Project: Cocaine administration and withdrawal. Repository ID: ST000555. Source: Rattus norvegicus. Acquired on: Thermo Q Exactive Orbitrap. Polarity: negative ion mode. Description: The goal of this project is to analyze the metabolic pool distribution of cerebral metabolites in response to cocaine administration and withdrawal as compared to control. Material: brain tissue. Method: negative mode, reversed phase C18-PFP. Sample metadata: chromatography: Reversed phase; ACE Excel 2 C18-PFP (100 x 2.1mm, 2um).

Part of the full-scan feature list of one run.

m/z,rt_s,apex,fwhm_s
251.1,122,1.9e4,2
592.1,122,1.1e4,3
590.3,122,1.4e4,3
706.6,122,7.5e3,3
331.2,122,6.2e3,2
313.1,123,2.4e4,2
178.0,123,1.7e4,2
681.3,123,9.6e3,4
416.1,123,4.2e4,2
311.1,123,7.4e3,2
215.1,123,7.4e3,2
810.3,124,2.1e4,2
728.5,124,1.3e4,6
438.1,124,7.9e3,4
425.2,124,7.6e3,2
406.3,124,5.9e3,1
411.1,124,1.6e4,2
430.2,124,1.3e4,2
179.1,124,1.1e4,2
930.3,124,5.9e3,1
754.2,124,3.4e4,2
777.1,124,3.3e4,3
692.1,124,2.2e4,2
540.2,124,1.5e4,2
564.0,124,6.9e3,2
182.0,125,1.7e4,2
257.3,125,8.8e3,3
549.2,125,2.6e4,2
680.3,125,1.8e4,2
766.6,125,1.1e4,3
502.2,125,7.9e3,2
315.1,125,6.9e3,2
138.0,125,6.6e3,2
766.0,126,2.7e4,2
129.0,126,1.5e4,2
395.2,126,1.2e4,2
455.3,126,1.1e4,2
434.1,126,1.1e4,2
420.3,126,8.4e3,2
267.2,126,1.4e4,2
201.1,126,5.8e3,2
221.1,127,1.4e4,2
363.2,127,1.2e4,2
424.1,127,6.2e3,3
220.2,127,6.0e3,2
864.0,127,3.1e4,2
399.1,127,1.9e4,2
537.2,127,1.5e4,2
376.2,127,1.4e4,1
675.2,127,1.1e4,3
728.1,127,1.1e4,2
652.9,128,4.0e4,2
539.1,128,1.7e4,2
260.1,128,1.5e4,2
236.1,128,1.2e4,2
538.2,128,1.1e4,2
164.2,128,9.8e3,3
677.2,128,8.0e3,2
887.2,128,7.9e3,2
867.0,128,6.5e3,3
212.0,128,4.4e4,2
576.3,128,2.1e4,2
843.9,128,9.2e3,2
348.0,128,7.2e3,4
764.7,128,7.0e3,2
544.9,129,4.4e4,3
518.2,129,4.3e4,2
288.2,129,2.4e4,2
617.2,129,5.7e3,3
735.2,129,3.5e4,2
241.2,129,2.3e4,3
875.0,129,2.0e4,3
378.2,129,1.5e4,2
737.3,129,1.2e4,2
705.2,129,8.4e3,2
558.1,129,6.5e3,2
834.2,129,6.0e3,2
598.0,129,5.4e4,2
645.0,129,4.6e4,2
943.8,129,3.9e4,3
587.3,129,1.8e4,2
454.1,129,1.6e4,2
794.9,129,1.4e4,2
959.9,129,8.0e3,3
615.2,129,7.7e3,3
699.1,129,6.6e3,1
835.3,129,6.1e3,2
833.2,129,6.0e3,2
967.2,129,5.9e3,3
194.1,130,3.1e4,2
392.1,130,1.9e4,2
811.7,130,1.5e4,2
394.1,130,1.2e4,2
692.1,130,1.2e4,3
774.0,130,7.9e3,2
398.3,130,7.4e3,2
952.8,130,7.1e3,3
773.1,130,7.1e3,3
666.2,130,6.8e3,4
342.2,130,6.2e3,5
955.1,130,5.9e3,8
786.1,130,5.7e3,2
563.3,130,3.3e4,2
603.8,130,2.8e4,2
686.3,130,2.4e4,2
732.2,130,1.2e4,4
625.3,130,1.1e4,3
626.2,130,1.1e4,3
798.0,130,8.9e3,3
524.2,130,8.9e3,5
306.2,130,8.3e3,4
278.2,130,7.8e3,2
315.3,130,7.8e3,3
314.2,130,7.4e3,4
805.0,130,6.7e3,2
438.2,130,6.6e3,4
857.4,130,6.3e3,5
647.3,131,4.5e4,2
859.3,131,3.2e4,3
254.0,131,2.6e4,2
253.1,131,1.6e4,2
879.5,131,1.5e4,2
588.2,131,1.4e4,3
727.1,131,1.3e4,4
335.3,131,1.3e4,2
596.2,131,1.2e4,2
881.4,131,1.2e4,2
455.2,131,1.1e4,2
577.2,131,1.0e4,5
858.4,131,1.0e4,2
316.2,131,9.8e3,3
799.5,131,9.0e3,6
961.3,131,8.1e3,3
664.4,131,7.5e3,2
485.3,131,7.0e3,3
600.0,131,6.5e3,2
158.2,131,6.2e3,2
463.3,131,6.0e3,5
644.3,131,4.6e4,2
275.1,131,1.8e4,2
849.4,131,1.4e4,3
646.3,131,1.4e4,2
520.3,131,1.1e4,2
568.2,131,1.1e4,4
235.2,131,1.0e4,1
473.2,131,9.8e3,2
538.2,131,9.7e3,2
231.2,131,9.0e3,2
876.4,131,8.6e3,3
620.1,131,8.4e3,4
522.3,131,8.1e3,3
659.3,131,8.1e3,4
856.1,131,7.4e3,3
472.3,131,7.3e3,3
433.2,131,7.1e3,4
850.9,131,7.0e3,2
558.6,131,6.5e3,5
151.1,131,6.5e3,4
593.2,131,6.1e3,5
698.7,131,5.7e3,2
340.1,131,3.2e4,2
434.3,131,3.0e4,1
640.3,131,2.2e4,3
705.9,131,2.0e4,2
249.0,131,1.8e4,2
615.6,131,1.7e4,2
349.2,131,1.2e4,3
765.9,131,8.8e3,4
761.2,131,7.9e3,4
302.2,131,7.8e3,3
451.2,131,6.9e3,3
718.2,131,6.7e3,2
869.3,131,5.9e3,2
384.2,131,5.8e3,4
539.2,131,5.7e3,4
350.3,131,5.7e3,2
551.2,132,4.3e4,2
637.4,132,1.4e4,2
845.2,132,1.1e4,2
864.2,132,1.0e4,3
324.2,132,9.1e3,2
162.0,132,6.7e3,2
287.2,132,6.4e3,2
795.4,132,6.3e3,3
178.1,132,2.2e4,2
610.6,132,2.2e4,1
301.1,132,2.1e4,2
172.1,132,1.5e4,2
631.1,132,1.5e4,3
721.3,132,1.3e4,3
339.2,132,1.3e4,2
875.3,132,1.2e4,2
865.7,132,8.5e3,3
505.1,132,8.3e3,2
998.5,132,8.2e3,2
609.7,132,8.2e3,2
116.1,132,7.5e3,4
174.1,132,7.4e3,2
973.3,132,6.6e3,3
654.2,132,6.6e3,2
